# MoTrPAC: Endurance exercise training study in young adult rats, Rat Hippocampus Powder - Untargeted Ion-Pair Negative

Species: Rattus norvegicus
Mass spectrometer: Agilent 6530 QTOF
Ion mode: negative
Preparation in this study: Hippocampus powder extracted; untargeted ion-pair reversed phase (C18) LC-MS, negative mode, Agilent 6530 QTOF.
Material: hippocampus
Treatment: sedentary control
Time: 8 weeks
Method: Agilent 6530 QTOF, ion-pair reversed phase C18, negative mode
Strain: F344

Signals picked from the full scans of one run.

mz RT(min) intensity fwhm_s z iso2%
696.924 0.16 9.4e2 20 - -
538.997 0.19 9.9e2 37 - -
662.987 0.19 9.8e2 40 - -
574.962 0.23 1.1e3 10 - -
59.015 0.29 2.6e3 20 - -
310.203 0.29 1.5e3 11 - -
576.933 0.34 1.2e3 6 - -
536.922 0.36 9.8e2 17 - -
236.971 0.36 9.1e2 10 - -
608.905 0.39 9.8e2 17 - -
638.962 0.39 9.6e2 10 - -
574.950 0.41 1.1e3 15 - -
694.908 0.43 9.9e2 24 - -
656.964 0.43 9.7e2 15 - -
432.954 0.48 9.3e2 13 - -
734.913 0.49 9.7e2 13 - -
618.915 0.53 9.3e2 27 - -
510.933 0.54 9.5e2 25 - -
596.959 0.54 9.3e2 21 - -
716.931 0.56 1.2e3 31 - -
638.971 0.56 1.1e3 23 - -
592.939 0.58 1.2e3 34 - -
518.952 0.61 1.1e3 41 - -
636.883 0.63 9.6e2 7 - -
632.888 0.64 1.0e3 13 - -
700.920 0.64 9.0e2 20 - -
698.935 0.66 9.8e2 6 - -
756.946 0.68 9.5e2 24 - -
612.900 0.68 9.1e2 8 - -
616.919 0.69 1.4e3 12 - -
532.927 0.69 1.0e3 16 - -
562.977 0.69 9.4e2 5 - -
416.978 0.71 1.4e3 11 - -
574.950 0.74 1.0e3 12 - -
622.974 0.81 1.3e3 32 - -
690.916 0.83 9.1e2 12 - -
456.995 0.84 1.0e3 9 - -
700.932 0.89 1.1e3 6 - -
616.922 0.89 1.1e3 6 - -
587.002 0.99 2.1e3 6 - -
738.957 0.99 2.0e3 9 - -
602.976 1.01 3.5e3 5 - -
1062.935 1.01 2.7e3 14 - -
299.003 1.01 2.1e3 5 - -
722.953 1.01 1.9e3 5 - -
776.922 1.01 1.9e3 5 - -
594.938 1.01 1.4e3 4 - -
774.959 1.09 4.1e3 4 - -
1195.919 1.09 3.9e3 8 - -
968.934 1.09 3.8e3 5 - -
840.991 1.09 3.3e3 7 - -
938.974 1.09 3.2e3 7 - -
365.053 1.09 2.8e3 4 - -
299.018 1.09 2.4e3 6 - -
1143.943 1.09 2.0e3 7 - -
536.948 1.09 2.0e3 11 - -
846.876 1.09 1.7e3 7 - -
283.046 1.11 4.6e3 5 - -
1082.421 1.11 4.2e3 5 2 -
159.000 1.11 4.1e3 6 - -
1073.435 1.11 3.9e3 5 1 -
1122.423 1.11 3.7e3 5 1 65
1097.952 1.11 3.6e3 6 - -
1130.413 1.11 3.3e3 5 2 -
1148.446 1.11 2.6e3 5 2 -
1057.457 1.11 2.4e3 4 - -
999.968 1.11 2.4e3 6 - -
783.061 1.11 2.2e3 5 - -
1032.426 1.11 2.1e3 5 - -
1099.454 1.11 2.0e3 5 - -
1108.997 1.11 1.8e3 6 - -
1133.939 1.11 1.8e3 6 - -
1023.932 1.12 4.8e3 6 - -
1107.000 1.12 4.5e3 7 - -
1048.897 1.12 4.5e3 8 - -
254.981 1.12 4.5e3 8 - -
1178.906 1.12 4.4e3 5 2 -
1197.436 1.12 4.0e3 6 2 -
1031.926 1.12 4.0e3 6 - -
1026.870 1.12 3.9e3 5 - -
1146.930 1.12 3.8e3 8 - -
999.910 1.12 3.6e3 5 - -
1156.441 1.12 3.5e3 5 1 -
1114.434 1.12 3.4e3 5 2 -
748.034 1.12 3.3e3 5 - -
942.860 1.12 3.3e3 7 - -
1081.417 1.12 3.1e3 5 - -
983.936 1.12 3.0e3 6 - -
1033.429 1.12 2.9e3 5 2 -
684.997 1.12 2.9e3 6 - -
602.989 1.12 2.9e3 5 - -
1065.443 1.12 2.9e3 5 2 -
1124.849 1.12 2.8e3 6 - -
1048.952 1.12 2.8e3 8 1 -
1047.903 1.12 2.8e3 5 - -
1089.410 1.12 2.8e3 4 - -
881.042 1.12 2.7e3 5 - -
966.955 1.12 2.7e3 5 1 -
1106.445 1.12 2.7e3 6 - -
1038.849 1.12 2.6e3 5 - -
813.055 1.12 2.5e3 8 - -
1041.413 1.12 2.4e3 6 - -
1139.450 1.12 2.3e3 6 - -
748.896 1.12 2.2e3 5 - -
928.016 1.12 2.2e3 9 - -
650.915 1.12 2.0e3 5 - -
928.886 1.14 4.4e3 6 - -
1171.415 1.14 4.4e3 4 - -
1124.962 1.14 4.3e3 9 1 -
1098.954 1.14 4.2e3 5 1 -
1015.949 1.14 3.7e3 6 1 66
1009.020 1.14 3.5e3 7 - -
1039.915 1.14 3.5e3 6 2 -
1107.446 1.14 3.3e3 6 2 -
731.052 1.14 3.3e3 7 - -
1097.889 1.14 3.2e3 7 - -
749.029 1.14 3.1e3 5 - -
1138.396 1.14 2.9e3 5 1 -
934.940 1.14 2.8e3 5 - -
1025.440 1.14 2.7e3 5 - -
982.926 1.14 2.6e3 8 - -
797.073 1.14 1.9e3 6 - -
1016.451 1.14 1.8e3 6 2 -
1061.022 1.14 1.6e3 6 - -
1000.958 1.16 2.1e3 4 - -
979.013 1.16 1.8e3 7 - -
669.095 1.22 3.4e3 5 - -
325.125 1.22 3.3e3 3 - -
242.080 1.22 1.8e3 4 - -
316.116 1.22 1.7e3 3 - -
127.052 1.22 1.5e3 4 - -
410.127 1.24 3.1e3 4 - -
778.137 1.24 2.4e3 4 - -
537.006 1.24 2.3e3 4 - -
653.120 1.24 2.0e3 5 - -
1091.147 1.26 4.7e3 3 - -
660.156 1.26 3.5e3 4 - -
591.091 1.26 3.4e3 3 - -
929.165 1.26 3.1e3 3 - -
459.140 1.26 2.2e3 4 - -
848.192 1.26 2.1e3 4 - -
521.032 1.26 1.0e3 4 - -
331.093 1.27 2.3e3 5 - -
535.141 1.27 1.1e3 4 - -
339.064 1.29 4.7e3 7 - -
726.216 1.29 3.6e3 3 - -
364.093 1.29 2.5e3 5 - -
727.232 1.29 2.2e3 6 - -
982.302 1.29 2.1e3 3 - -
394.106 1.29 1.9e3 7 - -
993.308 1.29 1.4e3 7 - -
601.202 1.31 4.9e3 5 - -
470.134 1.31 2.2e3 4 - -
776.307 1.31 1.4e3 4 - -
664.303 1.31 1.3e3 5 - -
1067.336 1.31 9.8e2 5 - -
1047.549 1.32 4.2e3 4 - -
669.339 1.32 2.4e3 4 - -
407.201 1.32 2.1e3 4 - -
1173.070 1.32 1.9e3 4 - -
869.398 1.32 1.4e3 4 - -
476.188 1.32 1.2e3 4 - -
1188.581 1.32 1.1e3 4 - -
1125.484 1.32 1.0e3 4 - -
800.409 1.32 1.0e3 4 - -
1073.393 1.34 3.2e3 6 1 34
1042.502 1.34 2.4e3 4 - -
1079.449 1.34 2.2e3 4 1 -
276.132 1.34 1.9e3 4 - -
1057.418 1.34 1.6e3 4 - -
634.231 1.34 9.8e2 4 - -
857.456 1.36 3.9e3 4 - -
1045.011 1.36 3.1e3 6 1 -
452.138 1.36 3.1e3 4 1 -
277.060 1.36 1.7e3 6 - -
539.198 1.36 1.3e3 5 - -
795.282 1.36 9.9e2 5 - -
472.179 1.37 4.3e3 5 - -
487.178 1.37 2.4e3 5 - -
353.098 1.37 2.3e3 4 - -
283.115 1.37 1.7e3 7 - -
796.285 1.37 1.2e3 4 - -
125.015 1.37 1.0e3 5 - -
575.267 1.39 4.4e3 3 - -
313.129 1.39 4.3e3 4 - -
847.354 1.39 3.7e3 4 - -
437.075 1.39 3.1e3 5 - -
432.088 1.39 2.0e3 3 - -
621.208 1.39 1.2e3 4 - -
265.027 1.41 4.0e3 4 - -
307.074 1.41 4.0e3 5 - -
455.086 1.41 3.6e3 6 - -
716.286 1.41 3.6e3 4 - -
448.094 1.41 3.5e3 3 - -
454.144 1.41 3.5e3 3 - -
482.129 1.41 2.9e3 5 - -
768.282 1.41 2.9e3 4 - -
899.350 1.41 2.8e3 3 - -
857.305 1.41 2.6e3 4 - -
1040.370 1.41 1.7e3 4 - -
627.263 1.41 1.6e3 3 - -
1077.396 1.41 1.5e3 5 - -
436.078 1.41 1.3e3 6 - -
778.232 1.42 4.8e3 6 1 -
422.051 1.42 4.5e3 6 - -
553.120 1.42 3.7e3 5 - -
637.214 1.42 3.6e3 5 1 -
1008.276 1.42 3.5e3 3 - -
867.254 1.42 3.4e3 4 - -
543.170 1.42 2.8e3 5 - -
909.302 1.42 2.5e3 5 - -
1191.332 1.42 2.2e3 6 - -
1050.321 1.42 1.9e3 4 - -
825.209 1.42 1.6e3 4 - -
988.208 1.42 1.6e3 4 - -
861.199 1.42 1.5e3 5 - -
863.161 1.42 1.5e3 4 - -
879.285 1.42 1.5e3 7 - -
397.115 1.42 1.2e3 6 - -
59.015 1.42 1.2e3 25 - -
961.295 1.42 1.2e3 6 - -
78.960 1.44 4.0e3 16 - -
1018.224 1.44 3.9e3 6 1 -
919.250 1.44 3.9e3 5 1 -
835.157 1.44 3.7e3 5 - -
694.138 1.44 3.7e3 6 1 -
1159.244 1.44 2.4e3 6 - -
1060.270 1.44 2.4e3 5 1 -
617.149 1.44 2.4e3 5 - -
1030.254 1.44 2.2e3 6 - -
889.235 1.44 2.0e3 4 - -
847.190 1.44 1.8e3 4 - -
1149.290 1.44 1.6e3 4 - -
716.122 1.44 1.6e3 6 - -
905.205 1.44 1.5e3 4 - -
976.176 1.44 1.5e3 5 - -
857.140 1.44 1.5e3 6 - -
774.141 1.44 1.4e3 5 1 -
1171.275 1.44 1.1e3 5 - -
792.106 1.44 1.1e3 6 - -
780.147 1.44 9.5e2 4 - -
1187.243 1.44 9.3e2 5 - -
800.215 1.44 9.1e2 6 - -
758.167 1.46 3.0e3 5 - -
1040.206 1.46 2.6e3 6 1 -
899.186 1.46 2.3e3 6 1 -
1139.177 1.46 2.0e3 5 - -
998.159 1.46 1.9e3 4 - -
915.158 1.46 1.6e3 7 - -
1036.115 1.46 1.5e3 4 - -
1056.172 1.46 1.5e3 7 - -
1197.194 1.46 1.4e3 8 - -
1062.185 1.46 1.4e3 5 - -
1020.139 1.46 1.3e3 4 - -
242.080 1.46 1.3e3 10 - -
1014.131 1.46 1.3e3 8 - -
566.161 1.46 1.2e3 6 - -
465.100 1.47 2.2e3 12 - -
1181.224 1.47 1.6e3 7 - -
1082.253 1.47 1.3e3 6 1 -
1078.160 1.47 1.3e3 9 - -
941.234 1.47 1.2e3 5 - -
1155.144 1.47 1.2e3 7 - -
830.230 1.47 1.1e3 11 - -
788.182 1.49 4.9e3 11 1 -
909.135 1.49 4.6e3 13 1 -
643.070 1.49 1.9e3 14 - -
1051.159 1.49 1.2e3 13 1 -
1093.201 1.49 1.0e3 15 - -
1070.219 1.51 3.4e3 10 1 -
314.029 1.51 2.9e3 12 - -
784.089 1.51 2.5e3 14 - -
506.144 1.51 1.8e3 11 - -
1112.266 1.51 1.7e3 6 1 -
1108.171 1.51 1.6e3 9 1 -
967.153 1.51 1.6e3 9 - -
1114.181 1.51 1.2e3 15 - -
901.027 1.51 1.1e3 16 - -
989.133 1.51 1.1e3 15 - -
781.990 1.51 1.1e3 12 - -
665.052 1.51 9.6e2 16 - -
929.201 1.52 4.8e3 10 1 -
768.117 1.52 4.4e3 14 1 -
627.098 1.52 3.9e3 14 - -
647.163 1.52 3.6e3 12 1 -
925.105 1.52 2.9e3 14 1 30
1088.107 1.52 2.7e3 14 - -
810.165 1.52 2.2e3 9 1 -
174.041 1.52 2.1e3 13 - -
806.068 1.52 1.8e3 15 - -
971.247 1.52 1.7e3 11 - -
1130.151 1.52 1.5e3 10 - -
826.136 1.52 1.4e3 8 - -
669.147 1.52 1.3e3 6 - -
1104.075 1.52 1.0e3 15 - -
985.123 1.52 9.0e2 10 - -
1169.191 1.54 4.8e3 10 1 -
1050.154 1.54 4.0e3 13 - -
303.013 1.54 3.4e3 22 - -
746.135 1.54 3.3e3 13 1 -
951.182 1.54 2.7e3 9 1 -
947.088 1.54 2.4e3 15 - -
1084.092 1.54 1.4e3 12 - -
953.099 1.54 1.0e3 16 - -
1126.144 1.54 1.0e3 7 - -
562.071 1.54 9.8e2 14 - -
661.039 1.54 9.6e2 22 - -
704.089 1.56 4.4e3 14 1 -
726.070 1.56 3.5e3 14 - -
1066.125 1.56 3.2e3 11 1 -
742.041 1.56 2.7e3 14 - -
1072.136 1.56 2.5e3 12 1 -
931.117 1.56 2.4e3 16 1 -
1092.202 1.56 2.2e3 11 - -
563.069 1.56 2.1e3 15 - -
486.079 1.56 1.3e3 19 - -
1009.107 1.56 1.1e3 12 - -
1148.126 1.56 1.0e3 12 - -
1188.075 1.56 9.0e2 14 - -
986.126 1.57 4.6e3 11 1 -
1191.173 1.57 3.4e3 12 1 -
239.938 1.57 2.4e3 19 - -
607.032 1.57 1.9e3 11 - -
318.987 1.57 1.7e3 19 - -
965.055 1.57 1.4e3 8 - -
1110.089 1.57 1.4e3 16 - -
1106.075 1.57 1.3e3 13 - -
760.008 1.57 1.2e3 11 - -
943.075 1.57 1.1e3 14 - -
824.039 1.57 1.1e3 16 - -
1094.122 1.57 9.2e2 10 - -
1149.126 1.59 3.8e3 11 1 19
601.021 1.59 3.3e3 15 - -
883.059 1.59 2.8e3 12 1 -
1127.144 1.59 2.8e3 10 1 -
889.071 1.59 2.7e3 14 1 -
1046.058 1.59 2.5e3 13 - -
1024.077 1.59 2.2e3 14 1 -
1171.109 1.59 2.2e3 11 1 -
905.041 1.59 2.1e3 15 - -
1193.093 1.59 1.3e3 13 - -
1089.107 1.59 1.1e3 13 1 -
944.994 1.59 9.5e2 14 - -
867.089 1.61 3.8e3 12 1 -
1008.108 1.61 3.2e3 14 - -
585.050 1.61 3.1e3 15 - -
460.004 1.61 2.8e3 17 - -
764.022 1.61 2.7e3 13 - -
1165.096 1.61 2.3e3 12 1 -
1068.042 1.61 1.7e3 13 1 -
770.034 1.61 1.5e3 14 - -
923.007 1.61 1.3e3 13 - -
1084.014 1.61 1.2e3 7 - -
1128.057 1.61 1.1e3 13 - -
1094.112 1.61 1.0e3 10 - -
942.994 1.61 1.0e3 10 - -
938.974 1.61 9.8e2 6 - -
1064.026 1.61 9.4e2 11 - -
1126.057 1.61 9.4e2 17 - -
1187.079 1.62 2.2e3 11 - -
1030.089 1.62 2.2e3 12 - -
466.013 1.62 1.4e3 19 - -
748.053 1.64 2.3e3 14 - -
623.005 1.64 2.2e3 18 - -
927.023 1.64 1.4e3 16 1 -
969.070 1.64 1.4e3 13 - -
481.987 1.64 1.4e3 18 - -
921.011 1.64 1.3e3 10 - -
987.042 1.64 1.1e3 13 - -
1155.978 1.66 4.1e3 4 - -
1052.072 1.66 1.5e3 12 - -
1166.993 1.66 1.4e3 5 - -
644.986 1.66 1.3e3 18 - -
1084.003 1.66 1.1e3 8 1 91
1123.958 1.66 1.0e3 17 - -
1105.995 1.66 9.5e2 10 - -
1101.983 1.66 9.3e2 14 - -
790.098 1.67 1.7e3 16 - -
786.005 1.67 1.4e3 14 - -
383.097 1.67 1.3e3 13 - -
911.055 1.67 1.2e3 18 - -
801.973 1.67 1.1e3 12 - -
985.039 1.67 1.1e3 15 - -
1112.008 1.67 1.1e3 7 - -
1090.022 1.67 1.0e3 14 - -
949.003 1.67 1.0e3 11 - -
1132.068 1.67 9.8e2 13 - -
933.038 1.67 9.7e2 8 - -
964.972 1.69 1.1e3 13 - -
792.017 1.69 1.1e3 7 - -
629.014 1.69 9.7e2 9 - -
970.985 1.69 9.1e2 7 - -
243.063 1.72 1.4e3 14 - -
148.044 1.76 2.2e3 9 - -
194.907 1.77 1.1e3 11 - -
559.066 1.79 1.1e3 4 - -
637.040 1.79 1.0e3 8 - -
319.077 1.81 2.4e3 6 - -
111.020 1.81 2.2e3 8 - -
117.930 1.81 1.4e3 26 - -
